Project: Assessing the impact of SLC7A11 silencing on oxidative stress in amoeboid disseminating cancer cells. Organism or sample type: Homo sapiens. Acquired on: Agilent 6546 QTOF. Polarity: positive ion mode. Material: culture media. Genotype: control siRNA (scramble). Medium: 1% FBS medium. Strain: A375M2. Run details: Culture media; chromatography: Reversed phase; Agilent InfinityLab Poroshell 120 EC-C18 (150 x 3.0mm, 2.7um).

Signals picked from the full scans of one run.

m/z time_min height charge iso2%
532.436 0.15 8.1e4 1 -
198.939 0.20 6.5e4 1 15
140.916 0.20 3.8e4 - -
214.917 0.50 2.1e5 - -
428.826 0.50 3.8e4 - -
376.892 0.73 4.5e4 - -
176.970 0.77 5.8e5 - -
352.933 0.77 1.1e5 1 -
552.854 0.77 4.9e4 1 -
140.949 0.78 6.6e4 - -
158.960 0.82 4.9e5 - -
374.909 0.82 6.5e4 - -
550.873 0.82 4.5e4 1 -
742.805 0.85 4.1e4 1 6
566.842 0.93 1.2e5 1 -
198.952 0.95 1.6e5 - -
390.880 1.20 1.8e5 - -
121.050 1.27 4.4e4 1 -
412.860 1.72 4.5e4 - -
236.899 2.48 4.2e4 - -
425.197 2.60 8.1e4 1 -
176.091 2.62 6.5e4 1 -
582.269 2.62 5.9e4 1 12
196.906 2.68 2.0e5 - -
428.827 2.68 6.1e4 - -
118.920 2.70 1.9e5 - -
102.925 2.70 8.2e4 - -
116.941 2.70 7.1e4 - -
117.930 2.70 5.5e4 - -
298.869 2.72 1.2e5 1 2
282.891 2.72 5.4e4 - -
252.864 2.72 4.3e4 - -
174.877 2.72 3.8e4 - -
214.916 2.77 6.5e5 1 2
140.916 2.77 1.9e5 1 2
474.830 2.77 4.3e4 1 -
344.873 2.78 7.6e4 1 4
458.853 2.78 5.4e4 1 23
328.896 2.78 5.1e4 1 19
110.008 2.82 5.7e4 - -
198.939 2.85 3.0e5 1 17
263.145 2.85 2.0e5 1 2
182.961 2.85 1.1e5 - -
221.123 2.85 6.1e4 1 -
108.961 2.87 4.8e4 - -
246.118 2.87 4.6e4 - -
600.280 2.88 9.9e4 1 -
220.872 2.92 5.6e4 - -
164.919 2.95 7.7e4 - -
600.280 2.98 5.5e5 1 6
582.269 2.98 1.8e5 1 6
263.144 2.98 1.0e5 - -
191.075 3.00 1.9e5 1 -
226.950 3.00 3.8e4 - -
614.296 3.15 4.8e4 1 8
219.081 3.17 4.8e4 1 -
191.039 3.19 1.3e5 1 -
283.068 3.19 4.6e4 1 -
104.106 3.30 1.8e5 1 -
140.067 3.30 4.2e4 - -
203.051 3.32 5.3e5 1 2
118.086 3.37 1.7e5 1 1
383.114 3.37 4.2e4 1 7
162.111 3.39 7.7e4 1 -
122.071 3.40 6.8e5 1 -
144.047 3.40 2.6e5 1 4
113.029 3.40 4.8e4 1 6
365.103 3.44 2.3e5 1 5
114.066 3.47 3.1e5 1 -
132.076 3.50 1.9e5 1 -
154.058 3.50 3.8e4 - -
449.075 3.55 1.4e5 1 13
203.149 3.55 1.4e5 1 -
146.117 3.55 7.4e4 1 -
158.128 3.55 5.7e4 1 -
471.056 3.55 5.6e4 1 12
427.093 3.57 1.7e5 1 11
527.155 3.57 1.4e5 1 6
116.070 3.57 6.9e4 1 -
298.051 3.57 4.6e4 1 -
141.065 3.57 3.9e4 1 -
130.086 3.59 2.1e5 1 -
167.092 3.59 1.3e5 1 -
110.071 3.59 8.6e4 1 15
199.107 3.59 7.8e4 1 -
144.101 3.59 7.3e4 1 -
112.050 3.59 7.0e4 - -
160.132 3.59 6.6e4 1 -
170.116 3.59 6.5e4 1 -
229.117 3.59 6.3e4 - -
139.097 3.59 4.1e4 - -
294.141 3.60 3.0e5 1 2
150.077 3.60 4.5e4 - -
150.054 3.60 4.2e4 1 -
281.123 3.60 4.0e4 - -
158.117 3.62 5.4e4 1 -
204.122 3.64 2.0e5 1 -
100.021 3.64 4.6e4 - -
316.123 3.65 1.6e5 1 2
209.127 3.67 1.3e6 1 2
272.159 3.67 9.9e5 1 2
255.132 3.67 1.2e5 1 -
226.154 3.67 1.0e5 1 -
195.112 3.67 8.9e4 1 -
181.096 3.67 5.0e4 1 -
314.206 3.70 7.5e4 1 -
229.153 3.72 7.1e4 1 -
257.977 3.74 5.4e4 1 -
242.916 3.82 5.1e4 - -
203.051 3.84 2.6e5 1 2
162.049 3.84 8.8e4 1 -
273.110 3.84 6.5e4 1 -
214.917 4.15 7.6e4 - -
196.906 4.15 5.9e4 - -
272.159 4.20 1.2e6 1 2
209.127 4.20 1.0e6 1 1
123.055 4.20 7.8e5 1 -
294.141 4.20 1.7e5 1 2
281.123 4.20 1.0e5 1 -
255.132 4.20 1.0e5 1 -
226.154 4.20 9.9e4 1 -
130.085 4.20 6.3e4 1 -
235.118 4.20 6.3e4 1 -
181.096 4.20 4.2e4 - -
286.174 4.20 3.7e4 1 -
133.031 4.24 1.7e5 1 5
104.052 4.24 1.4e5 1 7
236.997 4.24 1.1e5 1 -
150.057 4.24 1.1e5 1 8
102.054 4.24 8.1e4 1 13
451.004 4.24 4.3e4 1 -
105.044 4.24 4.3e4 - -
152.070 4.25 2.9e6 1 1
134.059 4.25 1.7e6 1 1
124.075 4.25 7.4e5 1 1
170.080 4.25 3.7e5 1 1
215.015 4.25 1.7e5 1 2
423.006 4.25 6.3e4 1 -
107.072 4.25 4.5e4 1 -
106.064 4.27 1.7e5 - -
123.067 4.27 8.0e4 - -
314.206 4.27 6.6e4 1 4
204.133 4.27 5.5e4 1 -
406.943 4.27 4.8e4 1 -
489.064 4.29 6.0e4 1 -
360.022 4.29 3.8e4 1 -
140.001 4.30 6.6e4 1 -
130.049 4.32 1.0e6 1 1
297.038 4.32 1.8e5 1 3
152.031 4.32 8.5e4 - -
167.996 4.32 5.8e4 1 -
158.091 4.32 5.8e4 1 -
269.043 4.32 4.8e4 1 -
130.097 4.34 1.9e5 1 -
426.079 4.34 1.4e5 1 6
410.102 4.34 9.4e4 1 17
174.013 4.34 9.0e4 1 -
343.959 4.34 8.1e4 - -
473.000 4.34 6.9e4 1 6
121.990 4.34 5.0e4 1 -
555.121 4.34 4.4e4 1 7
300.165 4.35 9.7e6 1 2
195.112 4.35 1.3e6 1 1
241.117 4.35 3.2e5 1 2
283.138 4.35 1.2e5 1 3
197.127 4.35 8.6e4 1 -
322.146 4.35 8.4e4 1 -
237.133 4.35 7.1e4 1 -
256.175 4.35 5.6e4 1 -
175.118 4.35 4.1e4 1 -
301.257 4.35 3.8e4 - -
258.143 4.37 5.0e4 - -
155.081 4.39 1.6e6 1 1
126.054 4.39 6.2e5 1 1
201.086 4.39 1.9e5 1 2
113.070 4.39 1.8e5 1 -
368.074 4.40 3.7e4 1 -
414.995 4.42 4.9e4 1 -
245.049 4.42 4.5e4 1 -
223.067 4.44 6.0e4 1 4
158.960 4.65 6.2e4 - -
176.970 4.65 4.0e4 - -
185.091 4.90 2.8e5 - -
253.078 4.99 8.9e4 - -
118.064 5.02 1.3e5 - -
103.053 5.02 1.3e5 - -
195.111 5.02 1.2e5 1 -
137.059 5.02 9.5e4 - -
231.096 5.02 7.9e4 1 -
123.043 5.04 1.8e6 1 -
119.048 5.04 9.8e5 1 1
165.054 5.04 8.6e5 1 -
182.080 5.04 7.8e5 1 1
147.043 5.04 3.8e5 1 -
107.048 5.04 1.6e5 1 -
109.064 5.04 1.0e5 1 -
117.056 5.04 5.0e4 - -
112.050 5.04 4.7e4 1 -
136.075 5.05 2.9e6 1 1
121.064 5.05 2.2e5 1 -
105.044 5.05 1.5e5 - -
204.062 5.05 7.8e4 1 -
363.153 5.05 5.2e4 1 -
395.989 5.10 7.4e4 1 -
272.159 5.24 8.1e5 1 2
209.127 5.24 6.6e5 1 1
255.132 5.24 8.0e4 1 -
226.153 5.25 6.4e4 1 -
133.031 5.30 5.6e4 1 -
104.052 5.30 4.0e4 1 -
150.055 5.32 4.6e4 1 7
390.879 5.40 6.0e4 - -
214.917 5.44 1.4e5 - -
158.959 5.45 7.1e4 - -
118.920 5.45 5.7e4 - -
123.054 5.47 4.3e5 1 -
169.096 5.47 7.6e4 1 -
176.970 5.47 4.7e4 - -
196.906 5.49 1.1e5 1 -
412.861 5.70 3.9e4 1 -
346.010 5.87 7.7e4 - -
154.083 5.87 7.0e4 - -
220.933 5.92 6.2e4 - -
198.952 6.10 7.6e4 - -
132.101 6.12 3.1e5 - -
155.080 6.12 1.0e5 1 -
215.015 6.15 7.8e4 1 -
406.942 6.15 5.0e4 1 5
171.112 6.44 7.0e4 1 -
169.096 6.47 5.9e4 1 -
138.065 6.50 1.6e5 1 -
152.031 6.50 4.7e4 1 -
130.049 6.52 4.6e5 - -
343.958 6.52 7.3e4 1 4
140.001 6.52 4.1e4 - -
176.970 6.52 4.0e4 - -
473.000 6.52 3.9e4 1 -
316.086 6.59 5.5e4 - -
294.104 6.70 1.7e6 1 2
198.086 6.70 3.5e5 1 1
565.218 6.70 5.1e4 1 6
180.075 6.70 4.6e4 1 -
209.091 6.72 1.6e6 1 1
255.096 6.72 1.0e6 1 2
272.122 6.72 8.1e5 1 2
226.117 6.72 4.5e5 1 1
126.054 6.72 4.1e5 1 1
181.096 6.72 2.6e5 1 -
156.064 6.72 2.2e5 1 -
486.032 6.72 8.6e4 1 4
110.059 6.72 7.5e4 1 -
227.101 6.72 7.0e4 1 -
143.080 6.72 5.0e4 1 -
314.205 6.74 9.0e4 1 -
581.184 6.74 4.2e4 1 -
310.070 6.74 4.0e4 1 10
152.069 6.75 1.4e6 1 1
134.059 6.75 6.2e5 1 -
170.080 6.75 3.8e5 1 -
124.075 6.75 2.3e5 1 -
185.091 6.75 1.6e5 1 -
106.064 6.75 6.1e4 - -
229.153 6.75 5.6e4 1 -
156.075 6.77 9.4e4 1 -
281.123 6.79 2.2e6 1 2
235.117 6.79 1.3e6 1 -
109.063 6.79 1.4e5 - -
162.065 6.79 5.2e4 1 -
303.104 6.80 1.6e5 1 4
110.070 6.80 1.5e5 1 -
300.165 6.84 4.4e6 1 2
195.111 6.84 4.9e5 1 1
130.096 6.84 7.0e4 1 -
237.132 6.84 4.3e4 1 -
241.116 6.85 1.1e5 1 -
283.137 6.85 4.5e4 1 -
346.010 6.89 1.1e5 1 5
301.141 6.89 9.7e4 1 6
432.235 6.89 7.6e4 1 5
154.083 6.89 5.0e4 1 -
279.093 6.90 3.1e5 1 3
211.106 6.90 3.0e5 1 2
132.101 6.90 2.4e5 1 -
193.096 6.90 5.5e4 1 -
257.111 6.92 1.4e5 1 2
182.080 6.95 2.8e5 1 -
204.061 6.95 8.1e4 1 -
323.130 6.95 6.7e4 1 -
136.075 6.97 1.2e6 1 1
123.043 6.97 7.2e5 1 1
119.048 6.97 3.5e5 1 -
165.053 6.97 3.4e5 1 1
147.043 6.97 1.4e5 1 -
121.064 6.97 8.0e4 - -
107.048 6.97 6.6e4 - -
105.044 6.97 5.7e4 1 -
276.142 6.97 4.8e4 1 -
118.064 6.97 4.6e4 - -
103.053 6.97 4.5e4 1 -
395.989 6.97 4.3e4 - -
137.059 6.97 3.9e4 - -
366.076 6.99 2.4e5 1 10
388.058 6.99 1.4e5 1 10
245.057 6.99 5.0e4 1 -
328.098 6.99 4.0e4 1 -
294.104 7.04 2.4e6 1 2
209.090 7.04 1.2e6 1 -
255.096 7.04 7.8e5 1 -
272.122 7.04 4.9e5 1 2
130.049 7.04 3.4e5 1 1
126.054 7.04 3.2e5 1 -
226.117 7.04 2.8e5 1 -
156.064 7.04 1.6e5 1 -
565.218 7.04 6.5e4 1 8
486.031 7.04 6.0e4 1 6
110.059 7.04 5.9e4 1 -
314.180 7.04 5.4e4 1 -
277.077 7.04 4.1e4 1 -
310.075 7.04 3.9e4 1 12
198.086 7.05 8.6e5 1 1
138.065 7.05 3.7e5 1 1
180.075 7.05 1.0e5 1 -
156.075 7.05 8.9e4 1 9
316.085 7.05 7.7e4 1 -
220.067 7.05 3.8e4 - -
239.101 7.09 5.6e4 1 -
552.138 7.09 4.1e4 1 11
257.111 7.10 1.5e5 1 3
193.096 7.10 7.4e4 1 -
162.065 7.10 4.8e4 1 -
281.122 7.12 1.8e6 1 2
235.117 7.12 1.3e6 1 1
211.106 7.12 3.5e5 1 1
303.104 7.12 1.6e5 1 3
109.063 7.12 1.3e5 - -
110.070 7.12 1.3e5 1 2
317.119 7.12 3.9e4 1 -
295.138 7.14 6.9e5 1 2
249.133 7.14 2.2e5 1 -
279.093 7.14 1.4e5 1 4
366.076 7.17 7.3e5 1 9
388.058 7.17 2.8e5 1 12
245.057 7.17 1.1e5 1 5
199.052 7.17 8.4e4 1 -
579.985 7.17 3.8e4 1 -
218.137 7.19 3.3e5 1 2
159.064 7.19 4.4e4 1 -
267.093 7.22 1.0e6 1 2
245.111 7.22 5.1e5 1 2
289.075 7.22 8.8e4 1 -
220.933 7.22 5.5e4 - -
370.126 7.22 5.0e4 1 -
301.141 7.22 3.8e4 - -
198.951 7.24 7.4e4 - -
459.021 7.24 6.9e4 1 -
328.195 7.25 2.6e5 1 4
295.088 7.27 1.2e5 1 3
269.055 7.27 8.0e4 1 -
130.064 7.27 4.3e4 - -
126.054 7.29 2.9e5 1 -
209.090 7.29 2.6e5 1 -
227.101 7.29 2.1e5 1 -
255.095 7.29 1.3e5 1 -
273.106 7.29 8.6e4 1 -
257.111 7.29 7.1e4 - -
128.069 7.29 6.8e4 - -
130.049 7.29 6.0e4 - -
156.064 7.29 4.3e4 - -
366.076 7.30 2.2e5 1 13
299.119 7.30 1.0e5 1 -
197.127 7.30 8.0e4 1 -
245.057 7.30 4.3e4 - -
195.111 7.32 2.5e6 1 1
241.116 7.32 5.1e5 1 2
199.052 7.32 3.8e4 1 -
183.111 7.37 5.9e4 1 -
199.106 7.39 1.1e6 1 -
181.096 7.39 6.3e5 1 -
100.075 7.39 2.7e5 1 -
171.111 7.39 1.4e5 1 -
218.137 7.40 1.4e5 1 -
313.080 7.40 4.7e4 1 6
204.038 7.42 1.1e5 1 -
503.207 7.44 4.2e4 - -
263.098 7.45 2.0e6 1 2
247.073 7.45 5.0e5 1 5
184.041 7.45 1.4e5 - -
202.051 7.45 1.2e5 - -
230.046 7.47 8.5e5 1 5
201.068 7.47 4.2e5 1 5
158.026 7.47 3.0e5 1 5
209.090 7.47 2.7e5 1 -
212.036 7.47 1.6e5 1 5
295.088 7.47 1.6e5 1 -
113.005 7.47 1.4e5 1 5
255.095 7.47 1.0e5 1 3
273.106 7.47 9.4e4 1 5
729.300 7.47 4.2e4 1 -
487.015 7.47 3.9e4 1 -
460.982 7.47 3.8e4 1 9
